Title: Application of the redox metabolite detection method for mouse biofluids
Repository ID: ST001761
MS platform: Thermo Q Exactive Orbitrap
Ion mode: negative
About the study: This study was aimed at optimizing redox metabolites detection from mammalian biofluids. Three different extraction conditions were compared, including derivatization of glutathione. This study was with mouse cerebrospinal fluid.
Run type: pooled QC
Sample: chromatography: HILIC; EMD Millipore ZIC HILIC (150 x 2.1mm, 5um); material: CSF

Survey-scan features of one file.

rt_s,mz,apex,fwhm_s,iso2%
1055,260.993,4.7e4,5,-
1055,276.987,3.2e4,5,-
1055,223.134,2.6e4,13,-
1055,297.153,2.4e4,6,-
1055,295.885,2.3e4,3,-
1055,350.976,1.9e4,9,-
1056,426.938,6.5e4,5,-
1056,362.993,2.6e4,5,-
1057,135.030,2.7e5,115,-
1057,332.063,1.2e5,6,-
1057,265.148,5.1e4,6,-
1057,275.013,3.1e4,5,-
1057,123.045,2.7e4,15,-
1057,570.998,2.3e4,3,-
1057,157.051,2.2e4,41,-
1057,112.999,2.0e4,35,-
1057,297.883,1.9e4,11,-
1057,207.139,1.8e4,24,-
1057,428.933,1.8e4,3,-
1057,126.092,1.8e4,11,-
1058,86.025,2.8e4,84,-
1058,239.140,1.8e4,20,-
1060,156.908,8.8e4,41,-
1060,112.040,3.3e4,42,-
1060,288.895,2.4e4,10,-
1060,157.909,2.4e4,26,-
1060,163.077,2.1e4,56,-
1060,183.139,1.8e4,32,-
1061,306.986,2.7e5,5,-
1061,93.035,2.1e5,17,-
1061,257.982,1.2e5,5,-
1061,296.883,2.4e4,5,-
1061,159.103,2.3e4,44,-
1061,236.174,2.1e4,4,-
1063,96.977,7.2e4,11,-
1063,227.071,2.4e4,18,-
1063,130.051,2.3e4,8,-
1063,270.893,2.0e4,10,-
1064,158.909,3.5e4,44,-
1064,174.954,1.8e4,8,-
1064,167.071,1.8e4,9,-
1066,117.019,2.2e5,87,-
1067,153.092,3.0e4,63,-
1067,227.129,2.7e4,5,-
1067,134.047,2.2e4,6,-
1069,306.985,2.2e5,3,9
1069,257.981,9.5e4,3,-
1069,332.063,8.6e4,4,-
1069,364.991,8.1e4,3,-
1069,176.028,7.2e4,14,-
1069,330.047,5.2e4,5,-
1069,426.937,4.9e4,3,-
1069,232.925,4.0e4,11,-
1069,167.038,2.5e4,35,-
1069,196.936,2.3e4,27,-
1069,96.960,2.0e4,12,-
1069,297.882,1.9e4,3,-
1069,260.992,1.9e4,3,-
1069,295.885,1.8e4,4,-
1069,234.886,1.8e4,6,-
1070,140.978,1.2e5,41,-
1070,96.009,2.7e4,41,-
1070,123.009,2.3e4,14,-
1070,179.056,2.2e4,57,-
1070,158.976,2.1e4,6,-
1070,94.030,1.9e4,17,-
1072,90.971,2.2e5,15,-
1072,211.134,2.9e4,30,-
1072,134.047,2.4e4,6,-
1073,312.914,2.5e4,6,-
1073,251.165,1.8e4,19,-
1075,160.910,3.2e4,41,-
1075,227.071,2.9e4,9,-
1076,416.947,2.6e4,6,-
1076,306.985,2.1e5,3,-
1076,257.981,9.6e4,3,-
1076,426.938,4.3e4,7,-
1076,259.984,3.6e4,6,-
1076,145.014,3.2e4,8,-
1076,112.999,2.7e4,39,-
1076,166.015,2.3e4,6,-
1076,458.903,2.2e4,5,-
1076,136.033,1.8e4,12,-
1078,110.025,2.5e5,38,-
1078,221.182,2.8e4,5,-
1078,194.906,2.8e4,89,-
1078,141.056,2.3e4,27,-
1078,113.036,2.1e4,71,-
1078,74.025,1.9e4,6,-
1078,173.118,1.9e4,27,-
1078,267.233,1.8e4,14,-
1079,168.961,3.8e4,137,-
1079,125.024,2.0e4,48,-
1081,93.035,2.4e5,47,-
1081,299.044,2.9e4,5,-
1081,148.962,2.5e4,27,-
1082,233.191,1.9e4,15,-
1084,364.991,7.0e4,3,-
1084,306.985,1.3e5,3,-
1084,129.019,1.2e5,116,-
